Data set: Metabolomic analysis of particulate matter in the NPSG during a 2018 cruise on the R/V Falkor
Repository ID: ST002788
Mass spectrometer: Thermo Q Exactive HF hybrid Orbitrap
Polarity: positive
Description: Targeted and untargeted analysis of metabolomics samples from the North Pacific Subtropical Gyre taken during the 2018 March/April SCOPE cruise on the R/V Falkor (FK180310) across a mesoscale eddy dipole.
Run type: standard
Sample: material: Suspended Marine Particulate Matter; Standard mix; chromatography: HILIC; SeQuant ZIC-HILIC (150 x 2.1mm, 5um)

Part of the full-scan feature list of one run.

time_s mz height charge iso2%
722 225.038 6.2e4 - -
723 167.061 5.9e4 - -
723 269.139 4.2e4 - -
724 582.048 1.5e5 1 -
724 115.059 6.6e4 - -
724 335.064 6.5e4 - -
724 163.075 5.3e4 - -
724 186.112 4.9e4 - -
724 201.021 4.5e4 - -
725 275.135 9.3e4 - -
725 502.915 6.0e4 - -
725 137.984 4.4e4 - -
726 255.123 6.1e4 - -
726 227.298 4.2e4 - -
727 247.129 5.4e4 - -
729 537.968 6.1e4 - -
730 72.081 1.4e5 - -
730 179.049 1.3e5 - -
730 280.001 8.0e4 - -
730 329.001 6.2e4 - -
730 308.170 5.3e4 - -
730 93.041 5.3e4 - -
730 274.274 4.8e4 - -
730 250.129 4.7e4 - -
731 321.027 2.1e5 - -
731 300.057 1.9e5 - -
731 259.030 1.1e5 - -
731 323.025 9.6e4 - -
731 363.053 7.8e4 - -
731 536.966 7.2e4 - -
731 217.107 6.3e4 - -
731 391.997 6.2e4 - -
731 199.181 4.9e4 - -
731 337.004 4.9e4 - -
731 447.022 4.2e4 - -
731 223.133 4.2e4 - -
732 279.014 2.0e5 - -
732 227.082 1.2e5 - -
732 384.026 9.7e4 - -
732 284.010 9.1e4 - -
732 409.007 8.8e4 - -
732 338.004 5.3e4 - -
732 186.055 4.7e4 - -
732 365.017 4.5e4 - -
732 264.083 4.5e4 - -
732 350.217 4.4e4 - -
733 246.072 2.7e5 - -
733 239.033 2.3e5 - -
733 179.067 2.0e5 - -
733 322.027 1.8e5 - -
733 390.996 1.1e5 - -
733 369.027 1.0e5 - -
733 277.043 7.1e4 - -
733 140.011 6.5e4 - -
733 324.024 5.9e4 - -
733 281.012 5.6e4 - -
733 329.998 5.2e4 - -
733 149.096 4.4e4 - -
733 312.017 4.3e4 - -
733 411.004 4.2e4 - -
734 198.007 2.6e5 - -
734 241.067 1.3e5 - -
734 202.038 1.2e5 - -
734 136.025 9.5e4 - -
734 218.078 8.3e4 - -
734 154.035 7.8e4 - -
734 301.058 4.9e4 - -
734 410.008 4.7e4 - -
735 222.022 2.6e5 - -
735 98.985 2.6e5 - -
735 328.000 1.8e5 - -
735 222.010 6.3e4 - -
735 324.202 5.6e4 - -
735 111.067 4.8e4 - -
735 376.233 4.6e4 - -
735 169.122 4.2e4 - -
736 173.021 2.0e5 - -
736 74.033 5.7e4 - -
736 538.965 5.4e4 - -
736 226.057 5.1e4 - -
736 346.011 4.7e4 - -
737 124.006 1.5e5 - -
737 233.008 1.1e5 - -
737 236.017 9.0e4 - -
737 230.139 5.8e4 - -
737 186.076 4.4e4 - -
737 274.034 1.7e5 - -
737 173.031 6.3e4 - -
738 630.058 1.9e5 1 -
738 625.115 1.0e5 - -
738 96.045 5.7e4 - -
738 364.233 4.7e4 - -
738 150.091 4.1e4 - -
740 90.092 2.9e5 - -
740 121.068 2.9e5 - -
740 99.056 2.8e5 - -
740 237.987 2.8e5 - -
740 84.045 2.5e5 - -
740 146.081 2.5e5 - -
740 157.170 2.5e5 - -
